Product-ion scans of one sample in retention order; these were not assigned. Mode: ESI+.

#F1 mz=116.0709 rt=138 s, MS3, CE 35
# m/z (Th)|Abundance
70.065|100

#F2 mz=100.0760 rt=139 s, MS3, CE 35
# m/z (Th)|Abundance
100.076|100
56.050|46
82.066|8
53.105|8
55.055|8
57.534|7
57.500|7

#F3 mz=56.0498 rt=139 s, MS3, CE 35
# m/z (Th)|Abundance
56.050|100
52.134|22
53.404|19
53.128|18

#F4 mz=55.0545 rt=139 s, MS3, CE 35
# m/z (Th)|Abundance
50.937|100

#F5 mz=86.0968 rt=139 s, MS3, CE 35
# m/z (Th)|Abundance
83.118|100

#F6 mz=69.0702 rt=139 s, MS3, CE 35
# m/z (Th)|Abundance
62.799|100
64.106|95
50.381|94
63.654|93
61.200|91
64.973|89
50.954|89
56.725|84
51.240|83
53.909|80
54.080|73
57.548|72

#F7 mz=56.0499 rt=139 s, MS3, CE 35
# m/z (Th)|Abundance
53.058|100

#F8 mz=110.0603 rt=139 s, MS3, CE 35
# m/z (Th)|Abundance
110.060|100
82.066|22
67.042|6
101.909|5
63.455|5
65.039|5
58.621|5

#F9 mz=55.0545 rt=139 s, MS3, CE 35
# m/z (Th)|Abundance
50.297|100

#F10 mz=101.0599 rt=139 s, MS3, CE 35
# m/z (Th)|Abundance
55.055|100
63.039|51
65.029|43

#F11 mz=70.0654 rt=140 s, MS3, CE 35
# m/z (Th)|Abundance
70.065|100

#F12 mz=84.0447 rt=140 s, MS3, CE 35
# m/z (Th)|Abundance
56.050|100
84.045|36

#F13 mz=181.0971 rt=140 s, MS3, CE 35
# m/z (Th)|Abundance
178.278|100
148.180|80
70.065|56
155.962|35
125.070|33

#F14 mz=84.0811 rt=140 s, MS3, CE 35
# m/z (Th)|Abundance
84.081|100
56.050|42
82.065|7
55.055|5
67.055|2
69.058|2

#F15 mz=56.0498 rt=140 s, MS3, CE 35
# m/z (Th)|Abundance
51.526|100
53.224|98
51.098|94
53.039|89
52.357|88
50.279|84
50.830|79

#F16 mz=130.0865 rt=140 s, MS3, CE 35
# m/z (Th)|Abundance
106.487|100
97.949|90

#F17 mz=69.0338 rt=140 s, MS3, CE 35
# m/z (Th)|Abundance
69.034|100
58.501|15
51.554|14

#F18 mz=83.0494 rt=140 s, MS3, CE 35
# m/z (Th)|Abundance
83.050|100
55.055|99
56.311|20

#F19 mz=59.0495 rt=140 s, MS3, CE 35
# m/z (Th)|Abundance
50.735|100
56.977|94
56.994|87
54.561|78

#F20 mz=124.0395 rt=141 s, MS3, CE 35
# m/z (Th)|Abundance
124.039|100
80.050|47
78.034|27
96.045|13
53.038|4

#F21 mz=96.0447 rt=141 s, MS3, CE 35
# m/z (Th)|Abundance
96.044|100
78.034|17
68.050|10
51.701|3
50.837|3

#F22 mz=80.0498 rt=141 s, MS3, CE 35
# m/z (Th)|Abundance
80.050|100
53.039|18
66.628|2

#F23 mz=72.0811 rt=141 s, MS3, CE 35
# m/z (Th)|Abundance
72.081|100
57.058|26
55.054|21
70.065|17
56.050|13
53.847|4

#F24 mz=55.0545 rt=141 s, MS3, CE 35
# m/z (Th)|Abundance
51.065|100
52.163|81

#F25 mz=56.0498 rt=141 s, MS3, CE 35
# m/z (Th)|Abundance
56.050|100

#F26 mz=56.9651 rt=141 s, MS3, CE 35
# m/z (Th)|Abundance
56.965|100

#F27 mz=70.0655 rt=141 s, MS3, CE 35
# m/z (Th)|Abundance
60.224|100
70.065|94
58.649|86
59.611|81
50.823|76
58.246|75
62.472|74
51.882|71
61.149|70
56.265|69
56.146|65

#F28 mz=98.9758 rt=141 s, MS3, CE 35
# m/z (Th)|Abundance
56.965|100
66.216|36
88.179|35
67.338|33
57.354|33
50.139|32
66.001|31
87.560|30
76.413|30
85.539|30
54.760|29
91.943|29
81.709|29
83.692|29
61.633|28
50.317|27
69.136|27
95.910|27
50.108|27
88.874|26

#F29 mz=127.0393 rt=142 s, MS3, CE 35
# m/z (Th)|Abundance
127.039|100
53.039|12
109.029|9
55.018|4
81.035|3
50.441|2

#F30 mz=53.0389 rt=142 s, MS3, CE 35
# m/z (Th)|Abundance
51.023|100
53.039|70

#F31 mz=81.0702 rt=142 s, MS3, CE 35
# m/z (Th)|Abundance
53.039|100
79.054|51
81.070|47
77.039|20

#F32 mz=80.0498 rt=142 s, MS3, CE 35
# m/z (Th)|Abundance
80.050|100
53.039|83
54.408|14

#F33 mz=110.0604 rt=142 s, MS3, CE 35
# m/z (Th)|Abundance
65.039|100
80.050|86
110.060|64
67.613|51

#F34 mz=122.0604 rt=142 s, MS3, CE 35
# m/z (Th)|Abundance
122.060|100
52.250|45
110.182|45
75.501|45

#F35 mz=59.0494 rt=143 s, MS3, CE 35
# m/z (Th)|Abundance
55.914|100
50.090|89
51.272|82
50.228|76
50.199|75
53.656|70

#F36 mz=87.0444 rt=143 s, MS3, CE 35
# m/z (Th)|Abundance
55.622|100
61.257|87

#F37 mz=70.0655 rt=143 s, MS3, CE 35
# m/z (Th)|Abundance
58.339|100
62.747|79
57.399|72
63.748|71
61.060|68
56.554|67
62.289|67
64.423|65
54.029|63
57.740|62
53.789|61
53.696|61

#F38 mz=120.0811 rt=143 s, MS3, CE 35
# m/z (Th)|Abundance
103.054|100
120.081|58
93.070|14
91.054|14
77.039|13
95.049|4

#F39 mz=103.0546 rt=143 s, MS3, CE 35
# m/z (Th)|Abundance
77.039|100
103.054|72
95.049|35
51.023|5

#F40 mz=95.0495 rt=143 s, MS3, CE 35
# m/z (Th)|Abundance
77.039|100
95.049|52
91.054|22
76.031|21
90.046|12
85.218|11
92.092|11
73.038|11
61.150|10
50.828|9

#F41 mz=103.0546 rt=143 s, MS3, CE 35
# m/z (Th)|Abundance
77.039|100
103.054|73
95.049|26
51.023|5

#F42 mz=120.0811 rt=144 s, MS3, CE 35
# m/z (Th)|Abundance
103.054|100
120.081|64
91.055|18
93.070|14
77.039|13
118.065|12

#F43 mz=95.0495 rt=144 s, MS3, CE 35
# m/z (Th)|Abundance
77.039|100
95.049|62
51.023|14

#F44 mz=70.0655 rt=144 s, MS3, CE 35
# m/z (Th)|Abundance
70.065|100
56.039|5

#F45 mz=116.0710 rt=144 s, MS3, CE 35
# m/z (Th)|Abundance
90.999|100
66.504|91
73.958|91
99.123|89
68.844|87
78.756|86
90.191|84
78.592|84
83.593|84
69.450|84
59.964|82
80.058|81
75.674|81
87.167|78
53.949|78
52.698|77
78.207|76
93.901|74
105.889|73
71.635|72
77.497|72
111.436|71
53.025|69
53.174|68
63.072|63

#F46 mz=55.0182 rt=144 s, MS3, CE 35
# m/z (Th)|Abundance
53.346|100
50.370|99

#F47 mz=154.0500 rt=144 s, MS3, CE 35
# m/z (Th)|Abundance
154.050|100
108.045|25
110.060|17
95.086|12
126.056|12
148.176|6
55.751|4
57.208|4

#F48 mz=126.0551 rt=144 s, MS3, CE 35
# m/z (Th)|Abundance
126.055|100
111.033|11
53.039|8
80.050|7
117.247|6

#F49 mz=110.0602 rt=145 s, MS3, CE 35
# m/z (Th)|Abundance
110.060|100
78.034|12
96.044|6
58.214|6
65.039|6

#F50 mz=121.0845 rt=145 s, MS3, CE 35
# m/z (Th)|Abundance
104.058|100
121.084|56
103.054|19
94.074|12
92.058|12
78.042|10
77.039|6
91.055|5
96.053|4

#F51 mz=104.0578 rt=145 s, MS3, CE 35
# m/z (Th)|Abundance
78.042|100
104.058|98
77.039|52
96.053|41
95.050|17
51.023|6

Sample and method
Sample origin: Homo sapiens
Mass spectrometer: Thermo Fusion Tribrid Orbitrap
Extract: 80% methanol with 0.1% formic acid
Material: feces
Sample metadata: treatment: defined diet; chromatography: Reversed phase; BEH C18 column (2.1 × 100 mm, 1.7 µm particle size; )
Title: Global profiling for human feces
